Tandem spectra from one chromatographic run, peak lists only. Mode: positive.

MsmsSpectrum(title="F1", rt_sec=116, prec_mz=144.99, ms2=[(79.0217,935),(90.9481,46),(105.9808,64),(114.9863,741),(115.9817,11),(116.9092,90),(121.9665,78),(122.0193,270),(123.9915,999),(134.9197,506),(144.9871,14)])

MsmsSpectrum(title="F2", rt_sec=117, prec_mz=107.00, ms2=[(76.9988,460),(79.0217,77),(79.0548,251),(86.0041,999),(91.0548,26),(95.0093,213),(95.0493,14),(105.0699,16),(107.0001,31)])

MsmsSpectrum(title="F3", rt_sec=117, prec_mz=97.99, ms2=[(76.9988,475),(77.9884,17),(79.0217,82),(86.0040,999),(87.0047,49),(95.0092,209)])

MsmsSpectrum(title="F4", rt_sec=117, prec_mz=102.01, ms2=[(78.9977,499),(83.0100,193),(84.0531,376),(88.0006,385),(89.9992,106),(90.0241,85),(97.0078,999)])

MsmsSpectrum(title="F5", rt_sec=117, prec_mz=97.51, ms2=[(76.9988,412),(77.9885,12),(79.0218,77),(86.0040,999),(95.0092,213)])

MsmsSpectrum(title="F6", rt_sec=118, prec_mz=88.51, ms2=[(76.9989,482),(77.9885,38),(79.0218,89),(86.0041,999)])

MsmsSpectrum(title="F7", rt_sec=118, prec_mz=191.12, ms2=[(80.9455,61),(105.9628,18),(106.0653,25),(116.9663,266),(130.9818,16),(132.0441,93),(139.9821,419),(149.0708,146),(154.9688,91),(167.9769,999),(178.9655,25),(191.1176,874)])

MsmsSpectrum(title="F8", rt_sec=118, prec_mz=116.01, ms2=[(75.0267,451),(76.9988,450),(79.0218,111),(86.0040,999),(88.0762,41),(93.0371,435),(95.0093,216),(98.0684,25),(107.0002,360),(107.9898,26),(108.9948,29)])

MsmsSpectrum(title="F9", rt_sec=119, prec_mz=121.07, ms2=[(76.9992,21),(79.9493,414),(86.0040,26),(91.0550,92),(93.0703,318),(97.9601,86),(115.9702,514),(121.0685,999)])

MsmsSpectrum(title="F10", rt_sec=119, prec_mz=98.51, ms2=[(76.9988,430),(77.9885,17),(77.9961,15),(77.9994,33),(79.0217,81),(79.0547,13),(80.9455,99),(81.0704,67),(86.0040,999),(87.0044,164),(90.9481,19),(95.0092,227),(96.0075,19)])

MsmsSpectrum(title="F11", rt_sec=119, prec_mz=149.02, ms2=[(79.0217,35),(79.9494,8),(80.9455,53),(93.0339,16),(98.9559,27),(108.0167,8),(115.9700,33),(116.9663,257),(117.9662,7),(118.9901,24),(121.0285,139),(121.0395,19),(130.9668,13),(131.0498,12),(131.9534,13),(139.0086,13),(146.9588,16),(149.0232,999)])

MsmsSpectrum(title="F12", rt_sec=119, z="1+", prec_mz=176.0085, ms2=[(76.9987,28),(86.0040,30),(97.9949,56),(107.0002,489),(115.9704,12),(116.0054,999),(125.0106,72),(137.0015,94),(146.0068,116)])

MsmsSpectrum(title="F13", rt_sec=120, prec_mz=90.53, ms2=[(75.0370,53),(76.9988,292),(77.9885,92),(78.9950,80),(79.0182,629),(86.0042,999),(87.0044,77),(88.0003,356),(88.0052,565),(88.0233,95)])

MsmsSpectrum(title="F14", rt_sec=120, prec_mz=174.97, ms2=[(78.9502,110),(84.9601,999),(88.0220,592),(106.8497,106),(114.9710,771),(116.9658,121),(130.0230,91),(130.0324,634),(144.9634,101),(162.9730,168)])

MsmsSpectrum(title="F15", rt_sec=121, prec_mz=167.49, ms2=[(78.0140,916),(79.0218,509),(84.9602,175),(88.9531,159),(99.0117,137),(108.0168,694),(114.9864,255),(116.9661,348),(129.0127,148),(134.9199,380),(134.9563,492),(138.0181,999),(139.9822,254),(142.9815,221),(144.9877,584),(149.0233,233),(150.9512,603),(157.0110,129)])

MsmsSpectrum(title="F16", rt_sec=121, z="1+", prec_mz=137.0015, ms2=[(76.9988,113),(79.0217,27),(86.0040,260),(95.0092,69),(97.9949,41),(99.9897,10),(107.0002,381),(107.9898,24),(108.9952,36),(116.0054,999),(118.0005,12),(125.0105,57)])

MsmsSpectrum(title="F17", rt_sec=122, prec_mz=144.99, ms2=[(79.0218,957),(89.9404,17),(90.9482,55),(105.9808,71),(114.9863,999),(115.9817,13),(116.9095,85),(121.9663,110),(122.0194,401),(123.9915,892),(134.9197,529),(137.9433,14),(144.9881,13)])

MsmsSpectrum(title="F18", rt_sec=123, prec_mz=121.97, ms2=[(80.9456,802),(98.9559,219),(116.9663,999)])

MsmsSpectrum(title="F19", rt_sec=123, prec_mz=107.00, ms2=[(76.9988,428),(79.0218,75),(79.0548,232),(86.0041,999),(91.0546,26),(92.0039,14),(95.0093,234),(95.0495,14),(105.0702,12),(107.0002,22)])

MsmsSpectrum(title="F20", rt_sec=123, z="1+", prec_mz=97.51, ms2=[(76.9989,466),(77.9885,13),(79.0218,75),(86.0041,999),(92.0041,11),(95.0093,220)])

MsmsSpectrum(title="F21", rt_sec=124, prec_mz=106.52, ms2=[(76.9988,480),(77.9884,11),(79.0219,91),(79.0547,221),(86.0041,999),(91.0546,23),(95.0093,280)])

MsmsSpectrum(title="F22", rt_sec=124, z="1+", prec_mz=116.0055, ms2=[(75.0267,418),(76.9990,384),(79.0219,122),(86.0041,982),(93.0371,389),(93.0698,30),(95.0091,254),(107.0001,340),(108.9951,44),(116.0054,999)])

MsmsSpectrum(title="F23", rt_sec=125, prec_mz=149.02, ms2=[(79.0217,37),(79.9493,8),(80.9454,35),(89.9402,14),(93.0339,16),(98.9560,22),(108.0167,18),(115.9700,36),(116.9664,237),(118.9902,14),(121.0286,137),(121.0394,18),(121.9660,14),(130.9665,14),(131.9530,15),(138.9859,9),(146.9589,15),(149.0233,999)])

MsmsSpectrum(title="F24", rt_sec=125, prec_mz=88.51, ms2=[(76.9988,440),(77.9885,34),(79.0217,82),(86.0040,999)])

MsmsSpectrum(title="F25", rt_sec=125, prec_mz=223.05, ms2=[(81.8820,27),(121.0283,27),(149.0232,310),(150.0744,52),(153.0070,999),(177.1105,130),(178.1177,107),(192.1211,349)])

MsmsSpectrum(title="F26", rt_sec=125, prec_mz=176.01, ms2=[(76.9986,22),(86.0041,23),(97.9947,59),(107.0002,511),(115.9702,14),(116.0054,999),(125.0105,67),(137.0016,76),(146.0068,112)])

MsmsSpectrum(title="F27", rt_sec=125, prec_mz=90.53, ms2=[(76.9987,495),(77.9885,107),(79.0183,333),(79.0223,97),(86.0041,999),(88.0009,113),(88.0047,775)])

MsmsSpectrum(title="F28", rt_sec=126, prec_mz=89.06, ms2=[(76.9988,329),(77.9999,243),(79.0217,93),(86.0040,804),(87.0048,999),(89.0602,29)])

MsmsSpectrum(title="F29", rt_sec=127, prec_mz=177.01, ms2=[(79.0217,117),(80.9456,125),(97.9948,56),(98.9558,94),(107.0002,458),(107.9981,368),(116.0054,974),(116.9664,999),(117.0032,777),(125.0106,59),(132.9605,69),(137.0013,55),(137.9995,68),(146.9591,108),(147.0046,145),(148.9551,67),(149.0233,299),(163.9248,71)])

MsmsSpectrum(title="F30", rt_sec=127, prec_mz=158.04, ms2=[(76.9989,15),(78.9976,77),(79.0218,557),(80.0210,143),(80.0252,370),(86.0040,48),(97.0080,201),(97.9950,68),(102.0918,28),(106.9923,586),(107.0003,578),(107.9979,54),(115.9702,16),(116.0054,999),(117.0030,149),(125.0026,696),(137.0016,18),(146.0070,21)])

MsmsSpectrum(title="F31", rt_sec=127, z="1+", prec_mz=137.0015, ms2=[(76.9988,104),(79.0218,28),(86.0041,274),(95.0092,55),(97.9948,42),(107.0003,369),(107.9899,17),(108.9952,36),(116.0054,999),(125.0106,64)])

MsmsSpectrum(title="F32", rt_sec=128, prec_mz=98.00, ms2=[(76.9988,491),(77.9884,10),(77.9995,13),(79.0217,87),(86.0041,999),(87.0047,59),(95.0093,215)])

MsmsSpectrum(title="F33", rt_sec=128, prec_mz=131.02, ms2=[(88.0198,77),(89.9402,67),(107.9507,38),(113.9988,999),(125.9609,13)])

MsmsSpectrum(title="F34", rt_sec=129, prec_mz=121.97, ms2=[(80.9456,798),(98.9559,242),(116.9663,999)])

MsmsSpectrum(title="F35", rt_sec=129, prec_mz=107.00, ms2=[(76.9988,413),(77.9885,11),(79.0218,79),(79.0548,220),(86.0041,999),(91.0547,18),(92.0038,10),(95.0092,213),(95.0494,16),(107.0002,28)])

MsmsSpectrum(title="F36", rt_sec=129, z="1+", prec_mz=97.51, ms2=[(76.9988,476),(77.9884,11),(79.0217,84),(79.9494,13),(86.0040,999),(95.0092,219)])

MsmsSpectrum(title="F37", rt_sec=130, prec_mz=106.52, ms2=[(76.9988,404),(79.0218,76),(79.0548,165),(86.0041,999),(91.0546,17),(95.0093,223),(95.0495,21)])

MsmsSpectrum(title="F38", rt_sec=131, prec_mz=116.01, ms2=[(75.0266,487),(76.9988,468),(79.0218,91),(86.0041,999),(88.0760,26),(90.9480,25),(93.0370,529),(95.0093,277),(97.9948,27),(99.9901,30),(107.0001,443),(107.9899,81),(108.9945,45)])

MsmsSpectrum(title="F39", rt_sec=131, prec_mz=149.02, ms2=[(79.0219,7),(79.9494,12),(80.9456,35),(97.9600,6),(98.9560,20),(115.9700,35),(116.9663,174),(117.9662,8),(118.9903,22),(121.0286,144),(121.0397,21),(121.9663,18),(130.9664,16),(131.9526,12),(138.9857,15),(139.0083,7),(146.9587,7),(149.0232,999)])

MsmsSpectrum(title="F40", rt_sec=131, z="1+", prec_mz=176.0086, ms2=[(76.9986,17),(86.0041,27),(97.9946,26),(107.0002,304),(115.9700,12),(116.0054,999),(125.0106,92),(137.0016,52),(146.0068,140)])

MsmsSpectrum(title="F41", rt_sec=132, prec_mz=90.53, ms2=[(76.9989,341),(78.9954,96),(79.0182,650),(83.0101,68),(86.0041,999),(88.0000,347),(88.0051,657),(88.0236,198)])

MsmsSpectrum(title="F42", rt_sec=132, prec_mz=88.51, ms2=[(76.9988,457),(77.9886,35),(79.0217,82),(86.0040,999),(87.0062,10)])

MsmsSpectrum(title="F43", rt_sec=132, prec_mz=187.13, ms2=[(80.9457,287),(81.0165,57),(83.0862,85),(88.0220,680),(90.9479,54),(98.9556,52),(105.9353,198),(116.9664,768),(119.9752,88),(128.9505,238),(131.9532,92),(142.9506,206),(144.9617,50),(146.9612,50),(163.9400,365),(174.9740,116),(176.9695,999),(181.9504,90)])

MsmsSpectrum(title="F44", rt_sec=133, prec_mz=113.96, ms2=[(79.0547,139),(90.9481,999),(91.0578,174),(96.0890,25),(97.0646,24),(108.9584,43),(113.9638,438)])

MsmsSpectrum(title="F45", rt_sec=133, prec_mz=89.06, ms2=[(76.9989,307),(77.9996,243),(79.0219,61),(82.0116,71),(86.0041,713),(86.8811,13),(87.0048,999),(89.0604,20)])

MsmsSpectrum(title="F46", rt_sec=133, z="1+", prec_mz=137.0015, ms2=[(76.9988,117),(79.0217,27),(86.0041,258),(95.0093,65),(97.9949,32),(107.0003,351),(107.9898,18),(108.9951,26),(116.0054,999),(125.0106,65)])

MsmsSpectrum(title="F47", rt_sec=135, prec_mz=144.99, ms2=[(79.0218,791),(84.9603,42),(90.9481,44),(97.0082,15),(104.0088,15),(105.9811,55),(114.9864,999),(116.0057,10),(116.9098,68),(121.9663,215),(122.0194,557),(123.9915,708),(134.9198,442),(137.9432,15)])

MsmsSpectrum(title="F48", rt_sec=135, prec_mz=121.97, ms2=[(80.9456,824),(98.9560,215),(116.9664,999)])

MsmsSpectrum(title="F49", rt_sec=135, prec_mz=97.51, ms2=[(76.9989,518),(77.9885,16),(79.0218,97),(79.9494,10),(86.0041,999),(95.0093,216)])

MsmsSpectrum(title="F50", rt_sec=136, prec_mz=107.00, ms2=[(76.9989,476),(79.0218,86),(79.0548,240),(86.0041,999),(91.0547,32),(95.0093,238),(95.0493,13),(98.9850,13),(105.0701,16),(107.0002,26)])

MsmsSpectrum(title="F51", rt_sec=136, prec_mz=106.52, ms2=[(76.9989,492),(79.0217,73),(79.0548,167),(86.0041,999),(91.0548,17),(95.0093,267)])

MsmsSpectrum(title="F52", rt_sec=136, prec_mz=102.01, ms2=[(78.9975,422),(79.0187,107),(83.0100,122),(84.0531,141),(88.0003,130),(88.0235,118),(97.0081,999)])

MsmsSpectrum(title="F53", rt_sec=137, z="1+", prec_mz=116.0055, ms2=[(75.0266,551),(76.9988,580),(79.0216,58),(86.0040,999),(88.0763,36),(93.0370,454),(95.0096,211),(98.9848,39),(107.0001,373),(107.9895,40),(116.0054,717)])

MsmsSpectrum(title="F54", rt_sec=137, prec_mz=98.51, ms2=[(76.9988,475),(77.9885,17),(77.9960,15),(77.9994,39),(79.0217,85),(79.0547,14),(80.9455,91),(81.0704,44),(86.0040,999),(87.0050,184),(90.9480,20),(92.0041,12),(95.0092,207),(96.0075,17)])

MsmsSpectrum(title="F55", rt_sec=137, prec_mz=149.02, ms2=[(79.9494,15),(80.9455,30),(93.0340,15),(98.9561,13),(107.9506,13),(108.0168,20),(114.9715,7),(115.9703,31),(116.9663,145),(121.0285,136),(121.0394,18),(121.9664,19),(130.9668,27),(138.0180,7),(138.9857,18),(139.0090,8),(146.9593,8),(149.0232,999)])

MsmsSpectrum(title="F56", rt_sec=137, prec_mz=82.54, ms2=[(80.0349,999)])

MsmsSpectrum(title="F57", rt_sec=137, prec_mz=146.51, ms2=[(76.9988,56),(78.0139,31),(79.0217,60),(86.0041,100),(87.0445,145),(95.0094,21),(97.9948,62),(107.0002,520),(107.9981,38),(108.9952,37),(116.0054,999),(117.0028,82),(119.0855,11),(123.9645,55),(123.9916,27),(124.9904,31),(125.0106,75),(137.0114,77)])

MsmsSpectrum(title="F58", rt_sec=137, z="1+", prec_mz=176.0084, ms2=[(76.9988,21),(86.0039,27),(97.9948,34),(107.0002,314),(115.9700,16),(116.0054,999),(125.0106,100),(137.0015,60),(146.0068,129)])

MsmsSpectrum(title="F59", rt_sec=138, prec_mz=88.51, ms2=[(76.9989,442),(77.9885,32),(79.0218,79),(86.0040,999)])

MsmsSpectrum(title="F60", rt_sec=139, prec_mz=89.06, ms2=[(76.9989,316),(77.9997,220),(79.0219,81),(82.0116,71),(86.0040,729),(87.0048,999),(89.0601,25)])

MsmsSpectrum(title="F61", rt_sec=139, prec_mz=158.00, ms2=[(76.9989,16),(77.9365,12),(78.9977,145),(79.0217,583),(80.0210,92),(80.0251,300),(86.0038,19),(97.0081,285),(97.9951,25),(102.0915,70),(106.9923,867),(107.0002,411),(116.0054,731),(117.0034,65),(125.0026,999),(137.0011,13),(146.0067,25),(158.0026,24)])

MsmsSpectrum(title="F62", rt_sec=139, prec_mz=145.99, ms2=[(76.9989,37),(78.0139,22),(79.0217,54),(86.0041,51),(87.0446,107),(95.0092,27),(97.9948,26),(107.0003,289),(114.9863,11),(116.0054,999),(123.9915,10),(124.9903,27),(125.0104,82),(134.9196,12)])

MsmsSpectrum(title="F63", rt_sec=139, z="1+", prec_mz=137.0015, ms2=[(76.9988,120),(79.0217,24),(86.0040,260),(95.0092,64),(97.9949,32),(107.0002,387),(107.9898,16),(108.9952,36),(116.0054,999),(125.0106,67)])

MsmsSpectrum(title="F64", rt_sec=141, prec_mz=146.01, ms2=[(78.0141,14),(78.9976,11),(79.0218,70),(86.0040,72),(87.0445,121),(95.0094,16),(97.9945,14),(107.0003,301),(116.0054,999),(117.0074,10),(118.9676,14),(123.9915,12),(124.9894,15),(125.0106,117)])

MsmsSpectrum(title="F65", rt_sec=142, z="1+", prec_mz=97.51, ms2=[(76.9988,449),(77.9885,19),(79.0217,84),(79.9492,12),(86.0040,999),(92.0040,13),(95.0092,232)])

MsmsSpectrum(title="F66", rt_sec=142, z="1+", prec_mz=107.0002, ms2=[(76.9988,477),(79.0217,84),(79.0547,262),(86.0040,999),(91.0546,30),(95.0092,228),(95.0494,18),(107.0000,42)])

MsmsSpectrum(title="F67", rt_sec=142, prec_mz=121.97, ms2=[(80.9456,872),(98.9560,223),(116.9664,999)])

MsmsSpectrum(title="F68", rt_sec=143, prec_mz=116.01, ms2=[(75.0265,529),(76.9987,606),(79.0219,61),(86.0040,999),(88.0221,28),(88.0527,26),(88.0761,27),(92.9486,50),(93.0370,528),(95.0092,200),(97.9949,39),(98.0687,43),(107.0004,320)])

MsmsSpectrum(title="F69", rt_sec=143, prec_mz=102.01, ms2=[(78.9975,433),(79.0185,359),(83.0101,337),(84.0529,376),(88.0004,176),(88.0238,81),(97.0081,999)])

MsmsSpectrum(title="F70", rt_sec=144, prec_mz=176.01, ms2=[(76.9985,19),(86.0039,32),(97.9948,56),(107.0002,498),(115.9699,18),(116.0054,999),(125.0106,72),(137.0015,74),(146.0067,93)])

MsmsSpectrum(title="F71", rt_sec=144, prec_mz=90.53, ms2=[(76.9987,504),(78.9952,201),(79.0182,491),(86.0040,999),(88.0002,260),(88.0047,776)])

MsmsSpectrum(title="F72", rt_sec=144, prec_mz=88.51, ms2=[(76.9988,450),(77.9885,50),(79.0218,95),(86.0040,999)])

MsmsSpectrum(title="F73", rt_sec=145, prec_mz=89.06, ms2=[(76.9988,298),(77.9996,218),(79.0216,40),(82.0117,25),(86.0039,702),(87.0048,999),(89.0601,28)])

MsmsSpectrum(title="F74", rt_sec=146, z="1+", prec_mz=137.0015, ms2=[(76.9987,111),(79.0218,23),(81.0704,11),(86.0040,283),(95.0092,62),(97.9946,39),(107.0002,351),(107.9898,20),(108.9952,34),(109.0651,11),(116.0053,999),(125.0105,69)])

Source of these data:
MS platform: Q Exactive
Preparation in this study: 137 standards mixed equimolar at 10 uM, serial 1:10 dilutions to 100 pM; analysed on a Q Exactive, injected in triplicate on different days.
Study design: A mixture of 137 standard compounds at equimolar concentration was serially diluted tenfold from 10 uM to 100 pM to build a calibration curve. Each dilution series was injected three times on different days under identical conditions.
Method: Q Exactive
Dose: 10 uM
Material: mixture of 137 standard compounds
Run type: standard
Data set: 137 Standarts QE No Background
Accession: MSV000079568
